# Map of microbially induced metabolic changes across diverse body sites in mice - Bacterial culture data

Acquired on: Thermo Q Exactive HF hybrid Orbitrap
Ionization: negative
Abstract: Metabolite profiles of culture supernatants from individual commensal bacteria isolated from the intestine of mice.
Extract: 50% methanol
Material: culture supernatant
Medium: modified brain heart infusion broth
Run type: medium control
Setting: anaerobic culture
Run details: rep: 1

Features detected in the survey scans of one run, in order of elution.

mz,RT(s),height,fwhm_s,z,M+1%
348.131,294,4.7e4,6,-,-
160.007,294,3.1e4,5,-,-
229.938,294,1.2e4,23,-,-
193.815,294,1.2e4,14,-,-
395.129,295,8.8e4,6,1,17
185.949,295,3.6e4,4,-,-
187.071,295,2.5e4,10,-,-
115.039,295,2.5e4,9,-,-
246.846,295,1.9e4,13,-,-
366.090,295,1.7e4,8,-,-
151.996,295,1.5e4,25,-,-
314.991,295,1.5e4,6,-,-
300.082,295,1.5e4,6,-,-
351.103,295,3.5e4,5,-,-
201.801,295,3.0e4,13,-,-
285.144,295,2.1e4,11,-,-
220.813,295,2.0e4,15,-,-
244.849,295,1.9e4,12,-,-
397.207,295,1.6e4,11,-,-
175.957,295,1.2e4,21,-,-
322.064,295,1.1e4,6,-,-
322.935,295,1.0e4,15,-,-
118.924,296,5.3e4,21,-,-
283.053,296,3.0e4,6,-,-
218.816,296,2.2e4,13,-,-
197.056,296,2.1e4,5,-,-
267.855,296,1.1e4,7,-,-
303.919,297,4.4e4,22,-,-
404.181,297,4.0e4,4,1,24
600.247,297,3.6e4,13,1,30
185.948,297,3.3e4,3,-,-
305.916,297,2.6e4,20,-,-
317.134,297,2.1e4,12,-,-
127.051,297,1.7e4,6,-,-
246.097,297,1.7e4,7,-,-
117.030,297,1.5e4,5,-,-
413.181,297,1.5e4,5,-,-
125.046,297,1.4e4,6,-,-
390.115,297,1.4e4,3,-,-
239.027,297,1.3e4,6,-,-
297.092,297,1.1e4,4,-,-
374.129,297,1.1e4,9,-,-
345.129,297,2.2e4,7,-,-
74.024,297,1.4e4,6,-,-
406.142,298,4.6e4,4,1,26
508.275,298,2.1e4,6,-,-
305.046,298,1.7e4,6,-,-
396.114,299,6.5e4,6,1,14
352.088,299,4.6e4,6,-,-
135.031,299,3.2e4,6,-,-
330.068,299,2.4e4,6,-,-
128.008,299,2.2e4,4,-,-
343.890,299,1.5e4,16,-,-
348.131,300,7.9e4,4,1,13
335.059,300,6.8e4,6,1,11
375.150,300,5.2e4,5,1,16
303.049,300,4.9e4,6,-,-
341.893,300,4.7e4,16,-,-
745.354,300,3.4e4,8,1,50
447.135,300,3.4e4,6,1,19
259.815,300,1.8e4,19,-,-
268.069,300,1.7e4,6,-,-
413.002,300,1.6e4,6,-,-
440.067,300,1.5e4,4,-,-
552.178,300,1.2e4,7,-,-
241.082,301,7.7e4,6,1,10
255.821,301,5.9e4,16,-,-
373.123,301,5.7e4,5,-,-
339.896,301,4.8e4,17,-,-
319.095,301,4.5e4,4,-,-
456.179,301,3.3e4,5,1,19
397.171,301,2.2e4,6,-,-
181.071,301,1.8e4,4,-,-
275.087,301,1.5e4,6,-,-
226.082,301,1.4e4,6,-,-
427.197,301,1.2e4,3,-,-
232.081,301,1.1e4,6,-,-
418.096,301,1.0e4,6,-,-
223.071,302,7.0e4,3,-,-
132.030,302,6.5e4,23,-,-
257.818,302,5.8e4,16,-,-
180.066,302,4.8e4,3,-,-
246.061,302,4.4e4,6,-,-
159.869,302,3.2e4,13,-,-
115.020,302,1.3e4,14,-,-
168.066,302,1.2e4,8,-,-
419.155,302,1.7e4,4,-,-
242.102,302,1.4e4,18,-,-
336.118,303,1.0e5,4,1,16
249.807,303,4.3e4,11,-,-
326.090,303,3.2e4,5,-,-
411.223,303,2.4e4,4,-,-
353.109,303,1.7e4,5,-,-
375.129,303,1.5e4,5,-,-
209.066,303,1.4e4,41,-,-
328.087,303,1.1e4,6,-,-
84.990,304,5.6e4,39,-,-
334.116,304,4.3e4,5,1,16
159.869,304,4.0e4,2,-,-
361.135,304,2.5e4,6,-,-
383.155,304,1.2e4,6,-,-
283.067,304,1.0e5,6,1,8
346.139,304,5.2e4,4,1,19
185.949,304,3.6e4,11,-,-
381.084,304,2.8e4,7,-,-
230.012,304,1.9e4,7,-,-
169.834,304,1.5e4,10,-,-
582.312,304,1.5e4,5,-,-
89.009,304,1.3e4,4,-,-
191.928,304,1.1e4,42,-,-
167.836,305,4.1e4,10,-,-
184.072,306,9.6e4,6,1,8
171.831,306,1.7e4,10,-,-
375.139,306,1.1e4,6,-,-
228.098,307,7.7e4,6,1,8
249.807,307,5.7e4,6,-,-
169.833,307,3.7e4,10,-,-
455.213,307,2.5e4,5,-,-
397.207,307,2.5e4,5,-,-
230.066,307,1.8e4,8,-,-
201.039,307,1.2e4,11,-,-
171.830,307,1.2e4,10,-,-
187.041,307,1.1e4,19,-,-
278.827,307,1.4e4,15,-,-
187.860,307,1.1e4,10,-,-
92.929,308,1.6e4,14,-,-
338.098,309,2.6e4,3,-,-
89.040,309,1.6e4,2,-,-
157.050,309,1.2e4,8,-,-
289.085,309,1.1e4,5,-,-
333.061,309,1.0e4,3,-,-
187.024,309,9.2e4,9,-,-
343.089,309,8.8e4,4,-,-
331.106,309,7.3e4,20,-,-
218.066,309,7.0e4,6,1,9
445.153,309,4.2e4,4,1,18
390.165,309,4.0e4,3,1,18
311.079,309,3.3e4,4,1,28
551.212,309,2.7e4,3,-,-
360.118,309,2.6e4,4,-,-
441.233,309,2.5e4,4,-,-
270.941,309,2.0e4,52,-,-
220.027,309,1.8e4,8,-,-
375.027,309,1.3e4,4,-,-
377.027,309,1.3e4,4,-,-
421.032,309,1.3e4,3,-,-
140.035,309,1.2e4,5,-,-
560.208,309,1.2e4,4,-,-
421.144,309,1.2e4,5,-,-
358.160,309,1.0e4,6,-,-
127.928,309,1.0e4,38,-,-
165.018,310,7.8e4,10,1,12
241.082,310,7.8e4,5,1,11
159.029,310,5.3e4,4,-,-
562.247,310,5.0e4,4,1,24
176.056,310,4.6e4,6,-,-
174.040,310,4.0e4,10,-,-
370.079,310,3.6e4,5,-,-
186.040,310,2.9e4,5,-,-
530.236,310,2.3e4,4,-,-
153.000,310,2.1e4,6,-,-
324.155,310,1.8e4,7,-,-
243.134,310,1.4e4,12,-,-
129.019,310,1.3e4,10,-,-
276.099,310,1.1e4,3,-,-
218.032,310,5.4e4,10,-,-
158.938,310,3.8e4,10,-,-
535.184,310,2.9e4,4,-,-
351.092,310,1.8e4,6,-,-
409.207,310,1.6e4,10,-,-
233.929,310,1.3e4,16,-,-
265.147,310,1.1e4,8,-,-
594.184,310,1.1e4,5,-,-
200.055,311,7.0e4,7,-,-
95.013,311,5.9e4,8,-,-
226.799,311,5.6e4,15,-,-
218.959,311,3.7e4,10,-,-
114.948,311,2.8e4,10,-,-
495.257,311,2.1e4,6,-,-
294.097,311,1.6e4,6,-,-
290.102,311,1.5e4,10,-,-
107.034,311,1.5e4,6,-,-
312.094,311,1.4e4,13,-,-
73.029,311,1.4e4,7,-,-
273.108,311,1.1e4,5,-,-
266.075,311,1.0e4,12,-,-
125.024,312,7.4e4,9,-,-
295.051,312,6.3e4,4,1,12
290.033,312,5.3e4,4,-,-
322.070,312,5.0e4,4,-,-
293.048,312,4.0e4,12,-,-
255.071,312,3.6e4,10,-,-
404.181,312,2.5e4,3,-,-
412.029,312,2.0e4,6,-,-
317.033,312,1.9e4,5,-,-
343.035,312,1.6e4,4,-,-
407.165,312,1.6e4,7,-,-
138.859,312,1.4e4,15,-,-
362.995,312,1.2e4,4,-,-
211.071,312,1.2e4,4,-,-
220.959,312,1.1e4,10,-,-
142.050,312,5.3e4,13,-,-
344.090,312,4.5e4,4,1,18
185.027,312,3.9e4,9,-,-
260.074,312,3.8e4,4,-,-
260.071,312,3.2e4,4,-,-
360.999,312,2.9e4,4,-,-
544.180,312,2.6e4,4,-,-
358.999,312,2.6e4,4,-,-
83.013,312,1.7e4,8,-,-
285.144,312,1.6e4,4,-,-
366.072,312,1.5e4,4,-,-
380.118,312,1.3e4,5,-,-
99.045,312,1.2e4,9,-,-
319.982,313,7.1e4,9,-,-
332.099,313,5.1e4,37,-,-
228.797,313,4.1e4,35,-,-
165.040,313,3.8e4,10,-,-
284.124,313,2.3e4,8,-,-
258.006,313,2.1e4,3,-,-
405.004,313,2.0e4,5,-,-
177.040,313,1.9e4,11,-,-
483.244,313,1.7e4,8,-,-
97.029,313,1.4e4,11,-,-
395.049,313,1.4e4,3,-,-
223.045,313,1.3e4,15,-,-
485.259,313,1.2e4,9,-,-
387.970,313,1.2e4,11,-,-
424.029,313,1.2e4,6,-,-
136.862,314,1.0e5,22,-,-
102.933,314,4.5e4,16,-,-
366.107,314,3.4e4,10,1,20
136.861,314,3.3e4,24,-,-
258.914,314,2.8e4,35,-,-
337.124,314,2.7e4,4,-,-
185.949,314,2.7e4,4,-,-
240.050,314,2.2e4,3,-,-
133.991,314,2.2e4,6,-,-
136.991,314,2.1e4,7,-,-
280.980,314,2.0e4,12,-,-
99.008,314,1.6e4,22,-,-
547.166,314,1.6e4,8,-,-
181.062,314,1.5e4,9,-,-
241.001,314,1.4e4,4,-,-
189.040,314,1.4e4,7,-,-
323.977,314,1.4e4,12,-,-
256.129,314,1.3e4,6,-,-
272.124,314,1.3e4,7,-,-
222.076,314,1.2e4,6,-,-
219.033,314,1.1e4,9,-,-
214.071,314,1.1e4,10,-,-
432.028,314,1.1e4,19,-,-
324.985,314,1.1e4,8,-,-
160.923,314,1.1e4,10,-,-
157.061,314,3.9e4,5,-,-
189.931,314,2.2e4,38,-,-
309.021,314,1.4e4,8,-,-
207.050,315,5.1e4,6,-,-
455.249,315,2.5e4,5,-,-
89.040,315,2.0e4,7,-,-
239.996,315,1.3e4,5,-,-
429.179,315,1.1e4,5,-,-
182.056,315,1.0e4,6,-,-
342.165,316,8.5e4,5,1,22
240.050,316,2.9e4,3,-,-
104.928,316,2.1e4,22,-,-
180.972,316,4.2e4,24,-,-
422.140,316,2.9e4,5,-,-
181.994,316,1.1e4,3,-,-
426.909,316,1.1e4,12,-,-
196.921,316,1.1e4,26,-,-
102.948,317,7.0e4,41,-,-
111.008,317,5.1e4,4,-,-
310.064,317,2.9e4,9,-,-
113.988,317,2.7e4,44,-,-
185.948,317,2.6e4,3,-,-
430.028,317,1.9e4,37,-,-
104.953,317,1.9e4,38,-,-
334.116,317,1.3e4,5,-,-
321.108,317,1.1e4,4,-,-
192.033,317,1.1e4,4,-,-
150.916,317,1.0e4,31,-,-
366.126,317,1.0e4,4,-,-
207.050,318,4.3e4,14,-,-
278.069,318,2.2e4,5,-,-
383.192,318,1.9e4,5,-,-
331.103,318,4.8e4,25,-,-
256.058,318,4.6e4,6,-,-
188.932,318,3.4e4,39,-,-
284.098,318,2.9e4,83,-,-
180.899,318,2.8e4,37,-,-
266.087,318,2.7e4,6,-,-
220.082,318,1.3e4,7,-,-
183.029,318,1.0e4,8,-,-
157.011,319,1.0e5,37,-,-
102.956,319,6.7e4,33,-,-
226.035,319,2.6e4,8,-,-
283.077,319,2.4e4,5,-,-
144.943,319,2.1e4,39,-,-
136.894,319,2.0e4,18,-,-
136.909,319,1.9e4,19,-,-
187.860,319,1.9e4,9,-,-
305.097,319,1.5e4,8,-,-
356.145,319,1.4e4,8,-,-
258.055,319,1.4e4,6,-,-
148.938,319,1.4e4,27,-,-
254.066,320,3.3e4,8,-,-
263.102,320,1.5e4,8,-,-
374.129,320,1.5e4,31,-,-
346.139,320,8.0e4,4,1,15
441.233,320,7.3e4,6,1,24
390.165,320,2.2e4,4,-,-
183.847,320,1.9e4,8,-,-
218.066,321,6.6e4,7,1,7
356.254,321,4.0e4,4,1,22
404.181,321,3.9e4,4,-,-
164.057,321,1.5e4,4,-,-
255.071,321,1.1e4,8,-,-
194.923,322,7.4e4,28,-,-
166.053,322,5.4e4,80,-,-
438.165,322,5.2e4,4,1,21
180.875,322,5.2e4,6,1,12
277.154,322,4.7e4,4,1,13
625.300,322,4.4e4,6,1,29
92.929,322,2.7e4,19,-,-
260.915,322,2.6e4,19,-,-
185.949,322,2.3e4,11,-,-
262.910,322,1.1e4,17,-,-
148.918,323,8.0e4,32,-,-
90.933,323,7.6e4,19,-,-
398.090,323,5.2e4,27,1,11
469.228,323,2.8e4,4,1,21
217.082,324,1.8e4,6,-,-
157.013,324,1.6e4,8,-,-
273.108,325,9.0e4,6,1,11
196.072,325,4.9e4,6,-,-
415.164,325,2.0e4,4,-,-
301.139,325,1.6e4,6,-,-
250.059,325,1.5e4,6,-,-
260.087,325,1.1e4,6,-,-
291.097,325,3.5e4,5,-,-
463.179,325,2.8e4,6,-,-
225.087,325,2.6e4,32,-,-
282.069,325,1.6e4,6,-,-
372.155,325,1.3e4,3,-,-
226.800,326,1.0e5,5,-,-
382.100,326,5.3e4,4,1,18
494.176,326,4.2e4,3,1,21
171.040,326,4.2e4,6,-,-
414.161,326,2.1e4,4,-,-
498.218,326,1.9e4,3,-,-
334.116,326,1.5e4,3,-,-
199.804,326,1.5e4,5,-,-
455.070,326,1.2e4,3,-,-
273.001,326,1.2e4,6,-,-
111.008,326,1.1e4,6,-,-
442.156,326,1.1e4,4,-,-
339.999,326,1.1e4,4,-,-
298.139,327,1.0e5,5,1,14
514.192,327,7.8e4,3,1,30
484.177,327,7.6e4,5,1,17
421.132,327,6.8e4,4,-,-
300.996,327,6.6e4,6,1,11
200.069,327,6.0e4,5,-,-
298.996,327,5.2e4,5,-,-
257.030,327,4.8e4,6,-,-
345.001,327,4.5e4,5,-,-
345.092,327,4.2e4,8,1,17
326.983,327,3.8e4,5,-,-
221.053,327,3.4e4,5,-,-
197.807,327,3.1e4,6,-,-
102.933,327,2.9e4,8,-,-
335.046,327,2.9e4,6,-,-
195.810,327,2.8e4,5,-,-
595.271,327,2.5e4,3,-,-
306.069,327,2.5e4,6,-,-
161.056,327,2.4e4,6,-,-
401.129,327,2.4e4,4,-,-
361.909,327,2.3e4,5,-,-
359.912,327,2.2e4,5,-,-
118.050,327,2.0e4,6,-,-
350.090,327,2.0e4,3,-,-
293.994,327,2.0e4,5,-,-
560.234,327,1.9e4,3,-,-
259.027,327,1.7e4,6,-,-
328.113,327,1.5e4,6,-,-
381.113,327,1.4e4,5,-,-
536.174,327,1.3e4,3,-,-
361.135,327,1.0e4,4,-,-
283.032,327,4.2e4,5,-,-
203.818,327,3.7e4,3,-,-
269.038,327,2.3e4,7,-,-
311.085,327,2.1e4,6,-,-
629.265,327,1.6e4,4,-,-
322.978,327,1.1e4,5,-,-
324.943,327,1.1e4,8,-,-
331.107,328,8.2e4,66,1,15
180.812,328,4.2e4,8,-,-
344.145,328,1.9e4,5,-,-
257.818,328,1.2e4,6,-,-
